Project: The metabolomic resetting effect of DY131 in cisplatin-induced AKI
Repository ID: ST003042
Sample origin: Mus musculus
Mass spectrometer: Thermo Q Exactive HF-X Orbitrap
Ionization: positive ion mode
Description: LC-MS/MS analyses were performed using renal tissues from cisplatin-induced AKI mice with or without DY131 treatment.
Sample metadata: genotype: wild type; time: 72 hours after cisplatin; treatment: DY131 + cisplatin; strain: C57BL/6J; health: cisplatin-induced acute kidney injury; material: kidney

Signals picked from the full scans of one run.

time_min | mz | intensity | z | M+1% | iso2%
2.45 | 747.6 | 5.5e5 | - | - | -
2.50 | 760.6 | 1.2e7 | 1 | 41 | 11
2.50 | 734.6 | 1.1e7 | 1 | 42 | 10
2.50 | 732.6 | 1.6e6 | 1 | 42 | -
2.50 | 87.1 | 6.3e5 | - | - | -
2.50 | 742.5 | 6.2e5 | - | - | -
2.51 | 181.0 | 7.7e5 | - | - | -
2.51 | 150.1 | 4.7e5 | - | - | -
2.59 | 108.1 | 2.0e6 | 1 | 6 | -
2.59 | 87.1 | 6.4e5 | - | - | -
2.59 | 136.1 | 6.3e5 | - | - | -
2.60 | 137.0 | 4.2e5 | - | - | -
2.62 | 181.0 | 8.1e5 | 1 | 9 | -
2.62 | 204.1 | 5.6e5 | - | - | -
2.62 | 706.5 | 4.8e5 | - | - | -
2.63 | 97.0 | 4.2e5 | - | - | -
2.65 | 385.3 | 1.5e6 | 1 | 28 | -
2.65 | 557.3 | 4.3e5 | 1 | 36 | -
2.66 | 222.1 | 4.4e5 | - | - | -
2.68 | 864.6 | 1.1e6 | 1 | 52 | -
2.69 | 878.6 | 2.3e6 | 1 | 55 | 22
2.71 | 816.6 | 1.3e7 | 1 | 51 | -
2.71 | 854.6 | 6.5e6 | 1 | 55 | 20
2.72 | 774.5 | 6.7e6 | 1 | 49 | -
2.72 | 852.6 | 8.1e5 | 1 | 43 | -
2.74 | 818.6 | 3.2e7 | 1 | 53 | 23
2.74 | 790.6 | 6.5e6 | 1 | 50 | -
2.74 | 750.5 | 2.7e6 | 1 | 44 | -
2.74 | 772.5 | 2.4e6 | 1 | 59 | -
2.74 | 752.6 | 1.6e6 | 1 | 44 | -
2.75 | 748.5 | 3.9e6 | 1 | 46 | -
2.77 | 834.6 | 1.6e7 | 1 | 52 | 21
2.77 | 832.6 | 9.0e6 | 1 | 54 | -
2.77 | 830.6 | 8.6e6 | 1 | 49 | -
2.78 | 792.6 | 1.4e8 | 1 | 49 | 15
2.78 | 810.6 | 2.9e7 | 1 | 45 | 12
2.78 | 724.5 | 4.4e6 | 1 | 46 | -
2.78 | 104.1 | 4.1e5 | - | - | -
2.80 | 806.6 | 1.4e8 | 1 | 52 | 24
2.81 | 778.6 | 2.6e6 | 1 | 49 | -
2.81 | 184.1 | 1.9e6 | - | - | -
2.81 | 256.3 | 4.5e5 | - | - | -
2.83 | 782.6 | 8.7e7 | 1 | 46 | -
2.83 | 766.5 | 1.4e7 | 1 | 51 | -
2.83 | 768.6 | 1.3e7 | 1 | 46 | 27
2.83 | 780.5 | 1.3e7 | 1 | 38 | -
2.83 | 726.5 | 9.0e5 | 1 | 59 | -
2.83 | 627.5 | 9.0e5 | - | - | -
2.84 | 784.6 | 4.2e7 | 1 | 46 | -
2.84 | 764.5 | 6.9e6 | 1 | 47 | -
2.84 | 837.6 | 2.0e6 | - | - | -
2.84 | 625.5 | 9.3e5 | 1 | 54 | -
2.86 | 786.6 | 3.8e7 | 1 | 47 | 20
2.86 | 700.5 | 6.4e5 | - | - | -
2.86 | 754.5 | 5.6e5 | - | - | -
2.86 | 702.5 | 5.5e5 | - | - | -
2.86 | 623.5 | 4.2e5 | - | - | -
2.87 | 744.6 | 1.3e7 | 1 | 47 | -
2.87 | 740.5 | 1.2e7 | 1 | 45 | -
2.87 | 746.6 | 6.6e6 | 1 | 44 | -
2.87 | 756.6 | 3.0e6 | 1 | 50 | -
2.87 | 599.5 | 9.5e5 | 1 | 44 | -
2.89 | 758.6 | 1.4e8 | 1 | 46 | -
2.89 | 760.6 | 6.4e7 | 1 | 39 | -
2.89 | 763.6 | 1.6e6 | - | - | -
2.92 | 732.6 | 9.4e6 | 1 | 48 | -
2.92 | 718.6 | 1.6e6 | 1 | 47 | -
2.93 | 734.6 | 7.4e7 | 1 | 45 | 11
2.93 | 716.5 | 3.7e6 | 1 | 45 | -
2.93 | 720.6 | 2.2e6 | 1 | 46 | -
2.95 | 706.5 | 4.2e6 | 1 | 37 | -
2.95 | 692.6 | 6.9e5 | 1 | 45 | -
2.96 | 101.1 | 4.8e5 | - | - | -
2.98 | 122.1 | 9.6e5 | - | - | -
2.98 | 257.1 | 6.2e5 | - | - | -
2.99 | 111.1 | 4.4e6 | 1 | 9 | 21
2.99 | 108.1 | 9.6e5 | - | - | -
3.01 | 181.0 | 2.5e6 | - | - | -
3.01 | 222.1 | 1.0e6 | 1 | 8 | -
3.01 | 165.1 | 6.0e5 | - | - | -
3.05 | 866.6 | 1.6e6 | 1 | 53 | -
3.07 | 838.6 | 5.9e5 | - | - | -
3.08 | 136.6 | 3.3e6 | - | - | -
3.08 | 137.5 | 2.9e6 | - | - | -
3.10 | 137.0 | 1.0e9 | 1 | 5 | -
3.10 | 273.1 | 2.2e7 | 1 | 11 | -
3.10 | 110.0 | 2.1e6 | - | - | -
3.10 | 224.0 | 2.0e6 | - | - | -
3.10 | 119.0 | 1.7e6 | - | - | -
3.11 | 114.1 | 6.7e7 | 1 | 4 | -
3.11 | 178.1 | 7.3e6 | 1 | 11 | -
3.11 | 159.0 | 6.2e6 | - | - | -
3.11 | 250.1 | 5.8e6 | - | - | -
3.11 | 94.0 | 5.5e5 | - | - | -
3.12 | 268.1 | 1.9e8 | 1 | 10 | 1
3.12 | 404.1 | 3.5e6 | 1 | 15 | -
3.12 | 175.0 | 2.1e6 | - | - | -
3.12 | 295.1 | 1.3e6 | - | - | -
3.12 | 200.1 | 9.0e5 | - | - | -
3.12 | 472.3 | 7.0e5 | - | - | -
3.14 | 136.1 | 4.9e7 | - | - | -
3.15 | 448.3 | 9.9e5 | - | - | -
3.17 | 713.1 | 2.3e6 | - | - | -
3.17 | 711.1 | 1.6e6 | - | - | -
3.17 | 715.1 | 1.6e6 | - | - | -
3.17 | 709.1 | 9.8e5 | - | - | -
3.17 | 717.1 | 9.6e5 | - | - | -
3.17 | 113.0 | 6.3e5 | - | - | -
3.18 | 177.1 | 4.5e5 | - | - | -
3.20 | 338.0 | 4.2e5 | - | - | -
3.21 | 188.1 | 1.9e6 | 1 | 9 | -
3.23 | 198.0 | 6.3e5 | - | - | -
3.23 | 251.1 | 4.8e5 | - | - | -
3.24 | 331.2 | 3.6e6 | 1 | 15 | -
3.24 | 239.1 | 5.4e5 | - | - | -
3.26 | 108.1 | 4.3e5 | - | - | -
3.28 | 145.0 | 4.7e5 | - | - | -
3.29 | 128.1 | 3.7e6 | - | - | -
3.29 | 456.4 | 4.7e5 | - | - | -
3.31 | 472.3 | 7.6e6 | 1 | 30 | 8
3.31 | 454.4 | 4.4e5 | - | - | -
3.34 | 448.3 | 1.2e7 | 1 | 29 | 4
3.34 | 470.3 | 1.5e6 | 1 | 30 | -
3.34 | 122.1 | 6.6e5 | - | - | -
3.34 | 112.1 | 4.6e5 | - | - | -
3.34 | 226.1 | 4.6e5 | - | - | -
3.34 | 452.4 | 4.0e5 | - | - | -
3.35 | 428.4 | 4.4e6 | 1 | 28 | -
3.37 | 426.4 | 1.1e7 | 1 | 25 | -
3.37 | 181.0 | 4.1e6 | 1 | 7 | -
3.37 | 446.3 | 2.0e6 | - | - | -
3.37 | 165.1 | 1.0e6 | - | - | -
3.37 | 317.2 | 8.4e5 | 1 | 19 | -
3.38 | 424.3 | 1.1e7 | 1 | 27 | -
3.38 | 811.7 | 8.5e6 | 1 | 52 | -
3.38 | 813.7 | 5.5e6 | 1 | 49 | 11
3.38 | 222.1 | 1.6e6 | - | - | -
3.38 | 175.1 | 8.0e5 | - | - | -
3.38 | 799.7 | 4.9e5 | 1 | 52 | -
3.38 | 206.1 | 4.1e5 | - | - | -
3.40 | 785.6 | 3.4e6 | 1 | 47 | 22
3.40 | 809.7 | 1.3e6 | - | - | -
3.41 | 400.3 | 8.5e6 | 1 | 26 | -
3.41 | 198.1 | 6.1e5 | 1 | 12 | -
3.41 | 783.6 | 4.1e5 | - | - | -
3.43 | 164.1 | 3.3e6 | - | - | -
3.43 | 398.3 | 1.6e6 | 1 | 27 | -
3.43 | 757.6 | 9.7e5 | - | - | -
3.43 | 422.3 | 7.5e5 | - | - | -
3.43 | 759.6 | 6.2e5 | - | - | -
3.44 | 166.1 | 2.1e6 | - | - | -
3.44 | 450.3 | 4.2e5 | - | - | -
3.46 | 729.6 | 1.5e6 | 1 | 35 | -
3.46 | 731.6 | 1.4e6 | 1 | 48 | -
3.46 | 396.3 | 8.5e5 | - | - | -
3.46 | 196.1 | 4.8e5 | - | - | -
3.47 | 372.3 | 9.0e5 | 1 | 25 | -
3.49 | 703.6 | 7.8e7 | 1 | 43 | 9
3.49 | 701.6 | 4.1e7 | 1 | 42 | -
3.49 | 184.1 | 5.9e6 | 1 | 4 | -
3.49 | 725.6 | 7.6e5 | 1 | 41 | -
3.49 | 370.3 | 5.2e5 | 1 | 28 | -
3.49 | 391.8 | 5.1e5 | - | - | -
3.49 | 99.0 | 4.7e5 | - | - | -
3.50 | 689.6 | 2.2e6 | 1 | 37 | 9
3.52 | 568.3 | 1.5e7 | 1 | 46 | 10
3.52 | 544.3 | 5.6e6 | - | - | -
3.52 | 675.5 | 1.3e6 | 1 | 38 | -
3.52 | 860.6 | 5.9e5 | 1 | 57 | -
3.52 | 368.3 | 5.3e5 | - | - | -
3.53 | 142.0 | 3.3e6 | - | - | -
3.53 | 508.4 | 6.9e5 | - | - | -
3.53 | 124.0 | 6.8e5 | - | - | -
3.55 | 506.4 | 1.7e6 | 1 | 29 | -
3.55 | 590.3 | 4.5e5 | - | - | -
3.55 | 608.5 | 4.0e5 | 1 | 51 | -
3.56 | 544.3 | 1.6e7 | 1 | 30 | 7
3.58 | 480.3 | 3.7e6 | 1 | 29 | -
3.58 | 542.3 | 1.9e6 | 1 | 31 | -
3.58 | 652.5 | 8.3e5 | 1 | 25 | -
3.58 | 504.3 | 8.3e5 | - | - | -
3.58 | 928.6 | 7.4e5 | 1 | 59 | -
3.58 | 580.4 | 5.9e5 | 1 | 35 | -
3.59 | 522.4 | 1.2e7 | - | - | -
3.59 | 496.3 | 1.0e7 | - | - | -
3.59 | 627.5 | 1.0e7 | 1 | 41 | 9
3.59 | 128.1 | 3.7e6 | 1 | 6 | -
3.59 | 904.6 | 3.1e6 | 1 | 52 | 14
3.59 | 625.5 | 1.7e6 | 1 | 48 | -
3.59 | 887.6 | 1.6e6 | 1 | 55 | -
3.59 | 902.6 | 6.7e5 | 1 | 44 | -
3.61 | 520.3 | 2.2e7 | 1 | 27 | -
3.61 | 623.5 | 1.7e6 | 1 | 44 | -
3.61 | 466.3 | 1.2e6 | - | - | -
3.61 | 900.6 | 7.1e5 | - | - | -
3.62 | 496.3 | 3.1e7 | - | - | -
3.62 | 464.3 | 2.2e6 | 1 | 25 | -
3.62 | 599.5 | 1.9e6 | 1 | 47 | -
3.62 | 552.4 | 1.2e6 | - | - | -
3.62 | 719.6 | 4.6e5 | - | - | -
